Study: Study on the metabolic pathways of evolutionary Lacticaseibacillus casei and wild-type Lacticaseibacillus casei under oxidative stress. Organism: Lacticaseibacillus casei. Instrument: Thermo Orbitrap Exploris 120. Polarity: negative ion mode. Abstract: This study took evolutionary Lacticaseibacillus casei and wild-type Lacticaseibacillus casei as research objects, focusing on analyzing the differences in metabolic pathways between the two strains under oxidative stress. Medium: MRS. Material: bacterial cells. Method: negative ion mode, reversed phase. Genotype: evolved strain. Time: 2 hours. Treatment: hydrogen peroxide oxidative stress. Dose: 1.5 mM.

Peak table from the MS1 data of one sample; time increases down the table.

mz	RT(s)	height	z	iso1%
324.094	42	7.8e5	-	-
290.136	42	7.6e5	-	-
185.093	42	7.5e5	-	-
356.158	42	7.2e5	-	-
381.115	42	7.0e5	-	-
531.205	42	6.8e5	-	-
670.205	42	6.8e5	-	-
370.173	42	6.7e5	-	-
490.179	42	6.6e5	-	-
316.098	42	6.5e5	-	-
393.153	42	6.5e5	-	-
351.141	42	6.5e5	-	-
349.125	42	6.3e5	-	-
192.034	42	6.3e5	-	-
540.243	42	6.1e5	-	-
298.070	42	5.9e5	-	-
375.152	42	5.9e5	-	-
226.084	42	5.5e5	-	-
422.143	42	5.2e5	-	-
618.147	42	5.2e5	-	-
184.073	42	5.2e5	-	-
427.195	42	5.1e5	-	-
352.082	42	5.0e5	-	-
533.185	42	4.9e5	-	-
514.227	42	4.7e5	-	-
395.131	42	4.7e5	-	-
656.192	42	4.6e5	-	-
403.147	42	4.5e5	-	-
150.042	42	4.5e5	-	-
365.157	42	4.5e5	-	-
201.027	42	4.3e5	-	-
526.150	42	4.2e5	-	-
201.088	42	4.2e5	-	-
639.323	42	4.2e5	-	-
360.071	42	4.0e5	-	-
501.195	42	3.9e5	-	-
300.120	42	3.8e5	-	-
376.103	42	3.2e6	1	12
256.094	42	2.9e6	-	-
173.057	42	2.7e6	-	-
428.179	42	2.2e6	1	15
260.125	42	1.9e6	-	-
116.072	42	1.9e6	-	-
144.030	42	1.9e6	-	-
197.013	42	1.4e6	-	-
188.093	42	1.4e6	-	-
687.259	42	1.3e6	1	29
329.147	42	1.3e6	-	-
513.124	42	1.2e6	-	-
217.120	42	1.2e6	-	-
374.168	42	1.1e6	-	-
519.206	42	1.0e6	-	-
229.083	42	1.0e6	-	-
301.152	42	9.0e5	-	-
313.045	42	9.0e5	-	-
517.190	42	8.9e5	-	-
244.130	42	8.3e5	-	-
287.136	42	8.2e5	-	-
332.146	42	8.2e5	-	-
187.073	42	7.5e5	-	-
484.217	42	7.4e5	-	-
488.200	42	7.3e5	-	-
600.227	42	7.1e5	-	-
499.216	42	7.0e5	-	-
412.183	42	7.0e5	-	-
470.188	42	7.0e5	-	-
266.088	42	6.6e5	-	-
489.196	42	6.5e5	-	-
251.078	42	6.4e5	-	-
126.020	42	6.2e5	-	-
378.152	42	6.0e5	-	-
268.142	42	5.8e5	-	-
702.307	42	5.7e5	-	-
229.047	42	5.6e5	-	-
292.105	42	5.5e5	-	-
357.142	42	5.1e5	-	-
343.126	42	4.9e5	-	-
765.391	42	4.9e5	-	-
629.255	42	4.9e5	-	-
358.173	42	4.6e5	-	-
331.199	42	4.5e5	-	-
232.046	42	4.5e5	-	-
686.277	42	4.4e5	-	-
313.152	42	4.3e5	-	-
799.324	42	4.2e5	-	-
331.163	42	4.2e5	-	-
403.183	42	4.0e5	-	-
542.223	42	3.9e5	-	-
286.189	42	3.8e5	-	-
330.062	42	3.8e5	-	-
347.040	42	3.8e5	-	-
102.020	43	2.0e6	-	-
115.004	43	1.3e6	-	-
160.025	43	1.1e6	-	-
163.061	43	7.7e5	-	-
325.089	43	6.4e5	-	-
167.021	43	5.0e5	-	-
98.025	43	4.7e5	-	-
275.071	43	4.7e5	-	-
445.206	43	4.2e5	-	-
146.082	43	4.1e5	-	-
267.065	43	3.8e5	-	-
111.009	43	3.0e6	-	-
160.062	43	1.5e6	-	-
112.999	43	7.5e5	-	-
458.188	43	7.3e5	-	-
575.232	43	5.7e5	-	-
685.280	43	5.4e5	-	-
245.078	43	5.4e5	-	-
343.162	43	4.6e5	-	-
102.957	43	7.3e5	-	-
147.049	43	3.9e5	-	-
164.957	44	2.3e6	-	-
290.088	44	2.0e6	-	-
129.056	44	1.1e6	-	-
128.960	44	8.9e5	-	-
173.104	44	9.9e5	-	-
131.046	44	6.5e5	-	-
206.049	44	6.2e5	-	-
126.905	44	2.7e6	-	-
238.901	44	9.4e5	-	-
180.931	44	6.9e5	-	-
266.005	44	5.3e5	-	-
284.099	44	5.0e5	-	-
711.221	44	5.0e5	-	-
305.064	44	4.8e5	-	-
302.136	44	4.6e5	-	-
302.101	44	7.5e5	-	-
352.853	44	6.6e5	-	-
283.034	44	6.5e5	-	-
345.021	44	5.8e5	-	-
186.930	44	5.8e5	-	-
292.924	44	5.0e5	-	-
326.110	44	3.8e5	-	-
366.993	44	3.8e5	-	-
103.004	45	2.6e6	-	-
314.896	45	2.6e6	-	-
232.893	45	2.5e6	-	-
336.868	45	1.9e6	-	-
270.029	45	1.7e6	-	-
238.892	45	1.2e6	-	-
336.879	45	1.2e6	-	-
396.993	45	1.1e6	-	-
265.995	45	1.1e6	-	-
314.906	45	1.0e6	-	-
125.001	45	1.0e6	-	-
218.914	45	7.3e5	-	-
154.919	45	6.3e5	-	-
251.980	45	5.9e5	-	-
344.102	45	4.7e5	-	-
599.026	45	4.3e5	-	-
306.969	45	3.8e5	-	-
164.948	45	3.3e6	-	-
386.131	45	6.3e5	-	-
412.966	45	5.8e5	-	-
298.114	45	5.3e5	-	-
325.045	45	4.1e5	-	-
225.056	45	4.0e5	-	-
615.000	45	3.8e5	-	-
559.034	45	3.8e5	-	-
79.957	45	6.2e5	-	-
254.982	45	4.6e5	-	-
426.022	45	1.2e6	-	-
438.091	45	1.2e6	-	-
378.072	45	1.1e6	-	-
763.184	45	9.1e5	1	40
180.921	45	7.1e5	-	-
399.046	45	5.6e5	-	-
198.908	45	4.8e5	-	-
263.008	45	4.4e5	-	-
82.954	45	4.3e5	-	-
338.989	46	1.9e6	-	-
293.019	46	1.4e6	-	-
352.843	46	1.4e6	-	-
369.038	46	1.2e6	-	-
601.130	46	1.2e6	1	31
314.886	46	8.4e5	-	-
224.023	46	8.2e5	-	-
330.870	46	8.1e5	-	-
316.739	46	7.5e5	-	-
196.932	46	7.2e5	-	-
440.080	46	6.9e5	-	-
210.992	46	6.2e5	-	-
346.824	46	5.7e5	-	-
174.041	46	5.2e5	-	-
365.053	46	4.5e5	-	-
218.905	46	1.7e6	-	-
395.064	46	7.1e5	-	-
341.040	46	5.7e5	-	-
294.862	46	4.4e5	-	-
406.066	46	3.9e5	-	-
224.804	46	3.8e5	-	-
379.069	46	2.8e6	1	18
97.959	46	2.2e6	-	-
352.831	46	1.3e6	-	-
341.029	47	1.7e6	-	-
91.004	47	1.5e6	-	-
314.877	47	1.3e6	-	-
234.880	47	7.3e5	-	-
330.851	47	5.1e5	-	-
248.856	47	4.8e5	-	-
242.014	47	4.3e5	-	-
267.029	47	4.1e5	-	-
336.858	47	2.0e6	-	-
196.923	47	2.0e6	-	-
279.908	47	5.1e5	-	-
326.943	47	2.1e6	-	-
253.998	47	6.4e5	-	-
430.918	47	4.5e5	-	-
341.897	47	1.6e6	-	-
310.979	47	1.4e6	-	-
439.875	47	7.5e5	1	28
346.813	47	6.2e5	-	-
195.927	47	4.2e5	-	-
245.947	47	4.1e5	-	-
485.081	47	4.0e5	-	-
537.845	47	3.9e5	-	-
341.909	48	8.6e5	-	-
420.011	48	4.2e5	-	-
444.023	48	5.2e5	-	-
342.013	48	5.2e5	-	-
248.978	48	4.5e5	-	-
533.928	48	4.3e5	-	-
446.892	48	4.0e5	-	-
289.937	48	3.1e6	-	-
515.056	49	2.4e6	1	15
305.018	49	1.7e6	1	11
96.964	49	1.6e6	-	-
96.971	49	8.0e5	-	-
213.002	49	6.1e5	-	-
175.933	49	6.1e5	-	-
130.999	49	5.4e5	-	-
408.946	49	4.0e5	-	-
435.958	49	1.2e6	1	28
259.007	49	5.2e5	-	-
279.029	49	1.2e6	-	-
191.038	49	7.3e5	-	-
405.029	49	1.5e6	1	16
196.885	49	1.0e6	-	-
342.906	49	6.0e5	-	-
332.951	50	4.3e5	-	-
199.038	50	1.2e6	-	-
147.030	51	1.6e6	-	-
289.037	51	3.9e5	-	-
224.948	51	9.6e5	-	-
96.957	51	8.3e5	-	-
565.048	51	7.6e5	-	-
172.986	51	4.5e5	-	-
187.001	51	2.9e6	-	-
208.983	51	1.5e6	-	-
333.094	51	1.2e6	-	-
303.033	51	1.1e6	-	-
187.042	51	1.0e6	-	-
232.976	51	9.1e5	-	-
217.012	51	8.5e5	-	-
431.141	51	7.4e5	-	-
146.983	51	5.7e5	-	-
333.963	51	4.6e5	-	-
290.944	51	4.4e5	-	-
402.995	52	1.0e6	-	-
99.009	52	7.6e5	-	-
424.007	52	7.3e5	-	-
231.968	52	5.5e5	-	-
232.893	52	4.8e5	-	-
224.957	52	4.0e5	-	-
240.911	52	9.7e5	-	-
188.949	52	9.1e5	-	-
298.024	52	4.3e5	-	-
96.964	53	7.1e5	-	-
103.004	53	3.2e6	-	-
157.012	53	1.5e6	-	-
606.075	53	1.5e6	-	-
307.034	53	8.9e5	-	-
246.008	53	6.7e5	-	-
226.012	53	5.6e5	-	-
384.984	53	5.4e5	-	-
100.004	53	4.6e5	-	-
442.017	53	4.0e5	-	-
240.049	53	3.9e5	-	-
72.993	54	8.1e5	-	-
88.004	54	7.8e5	-	-
196.023	54	4.3e5	-	-
308.099	54	2.6e6	1	14
247.985	54	7.3e5	-	-
315.131	54	5.6e5	-	-
96.957	54	5.1e5	-	-
71.014	54	2.3e6	-	-
190.929	54	7.1e5	-	-
190.036	54	4.2e5	-	-
98.956	54	2.8e6	-	-
198.936	54	5.0e5	-	-
112.986	55	1.5e6	-	-
160.025	55	1.4e6	-	-
235.926	55	6.4e5	-	-
229.047	55	5.3e5	-	-
268.013	55	3.8e5	-	-
113.024	55	3.2e6	-	-
146.939	55	4.8e5	-	-
420.010	55	1.6e6	-	-
130.015	55	5.1e5	-	-
217.083	56	2.8e6	-	-
262.093	56	2.2e6	-	-
117.019	56	1.3e6	-	-
134.047	56	7.2e5	-	-
361.136	56	7.0e5	-	-
361.010	56	6.6e5	-	-
145.014	56	5.8e5	-	-
203.067	56	5.4e5	-	-
307.115	56	3.9e5	-	-
233.078	56	3.8e5	-	-
116.035	56	1.2e6	-	-
373.136	56	6.8e5	-	-
340.045	56	6.1e5	-	-
231.099	56	4.7e5	-	-
163.061	56	3.9e5	-	-
315.050	56	3.8e5	-	-
347.040	56	1.8e6	-	-
215.067	56	1.5e6	-	-
444.022	56	2.7e6	-	-
278.125	56	1.9e6	-	-
514.071	56	1.8e6	-	-
539.066	56	1.6e6	-	-
232.047	56	8.8e5	-	-
418.157	56	8.2e5	-	-
709.114	57	2.9e6	-	-
211.001	57	2.1e6	-	-
693.119	57	1.4e6	-	-
668.077	57	2.4e6	-	-
652.196	57	1.2e6	-	-
460.017	57	3.0e6	-	-
383.047	57	1.8e6	-	-
122.025	57	1.5e6	-	-
426.963	57	1.3e6	-	-
174.041	57	1.2e6	-	-
251.077	57	1.1e6	-	-
267.072	57	9.0e5	-	-
290.088	58	1.2e6	-	-
628.992	58	2.5e6	-	-
256.094	58	1.4e6	-	-
627.986	58	1.3e6	-	-
310.969	58	2.2e6	-	-
338.989	59	5.4e5	-	-
373.981	59	2.0e6	-	-
474.184	59	1.7e6	-	-
536.167	59	9.4e5	-	-
491.093	59	5.7e5	-	-
129.035	59	4.4e5	-	-
194.928	59	4.2e5	-	-
318.131	59	3.9e5	-	-
372.974	59	2.1e6	-	-
358.018	59	1.4e6	-	-
72.993	59	1.0e6	-	-
88.004	59	9.0e5	-	-
310.979	59	7.0e5	-	-
370.125	59	6.0e5	-	-
254.034	59	5.5e5	-	-
103.004	59	5.2e5	-	-
440.040	60	2.0e6	-	-
359.157	60	1.8e6	-	-
217.119	60	1.8e6	-	-
275.088	60	1.5e6	-	-
280.104	60	9.2e5	-	-
186.041	60	9.0e5	-	-
495.064	60	7.4e5	-	-
499.179	60	4.9e5	-	-
263.968	60	4.4e5	-	-
492.070	60	4.2e5	-	-
98.964	60	3.8e5	-	-
295.034	60	2.5e6	-	-
129.032	60	1.5e6	-	-
164.012	60	1.0e6	-	-
310.997	60	7.9e5	-	-
428.178	60	6.6e5	-	-
282.029	60	6.1e5	-	-
207.015	60	3.9e5	-	-
247.985	60	1.9e6	-	-
247.994	60	1.6e6	-	-
357.003	60	1.1e6	-	-
470.152	60	1.1e6	-	-
344.110	60	1.0e6	-	-
223.046	60	8.3e5	-	-
556.237	60	8.1e5	-	-
178.044	60	5.6e5	-	-
263.959	60	5.5e5	-	-
204.051	60	4.4e5	-	-
377.120	60	3.4e6	1	20
341.040	60	3.3e6	-	-
341.029	60	3.2e6	-	-
160.062	60	2.5e6	-	-
115.004	60	1.9e6	-	-
231.028	60	1.0e6	-	-
288.120	60	1.0e6	-	-
284.075	60	9.7e5	-	-
262.093	60	9.6e5	-	-
313.114	60	7.7e5	-	-
600.227	60	5.4e5	-	-
132.030	60	5.0e5	-	-
279.922	60	4.4e5	-	-
587.133	60	3.8e5	-	-
588.110	61	2.7e6	1	25
